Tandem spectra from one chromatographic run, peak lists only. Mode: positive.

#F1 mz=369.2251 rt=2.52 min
|m/z|norm. int.|
|---|---|
|369.2246|100|
|120.0810|8|
|351.2137|8|
|86.0970|6|
|299.9164|4|
|187.8142|3|
|223.0133|3|
|100.0475|3|
|188.2301|3|

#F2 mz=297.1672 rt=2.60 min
|m/z|norm. int.|
|---|---|
|297.1672|100|
|281.1358|10|
|109.0651|9|
|210.0588|9|
|99.0443|9|
|125.0600|8|
|135.0808|8|
|91.8890|8|
|177.0914|7|
|279.1214|7|
|71.0498|7|
|279.1585|6|
|91.8865|6|
|96.0893|6|
|221.1178|5|
|205.0712|5|
|67.9361|4|
|64.0793|4|

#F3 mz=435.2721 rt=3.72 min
|m/z|norm. int.|
|---|---|
|435.2708|100|
|149.0233|11|
|91.8872|10|
|243.9540|8|
|95.0497|8|
|201.1424|7|
|65.9129|7|
|222.9424|7|
|89.0604|7|

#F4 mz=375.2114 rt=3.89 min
|m/z|norm. int.|
|---|---|
|375.2119|100|
|172.1326|14|
|249.1487|11|
|125.0962|10|
|97.0651|9|
|121.1016|8|
|133.1013|7|
|95.0863|7|
|168.1391|7|
|244.7405|7|
|118.8441|7|
|312.0726|7|
|250.0167|6|
|223.7639|6|
|59.0499|6|
|170.0436|6|
|71.0862|6|
|135.0804|6|

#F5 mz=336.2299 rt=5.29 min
|m/z|norm. int.|
|---|---|
|220.1307|100|
|234.1464|16|
|221.1342|12|
|94.0270|7|
|80.9485|6|
|123.0807|5|
|91.8883|5|
|111.1062|4|
|81.0190|4|
|213.9064|3|
|178.2114|3|

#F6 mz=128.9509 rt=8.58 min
|m/z|norm. int.|
|---|---|
|87.0046|100|
|113.9640|69|
|77.9994|12|
|96.0098|8|
|86.0069|7|
|111.9687|5|

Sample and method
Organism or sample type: Homo sapiens
Instrument: Q Exactive
Study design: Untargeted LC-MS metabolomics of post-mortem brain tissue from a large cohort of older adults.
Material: brain tissue
Data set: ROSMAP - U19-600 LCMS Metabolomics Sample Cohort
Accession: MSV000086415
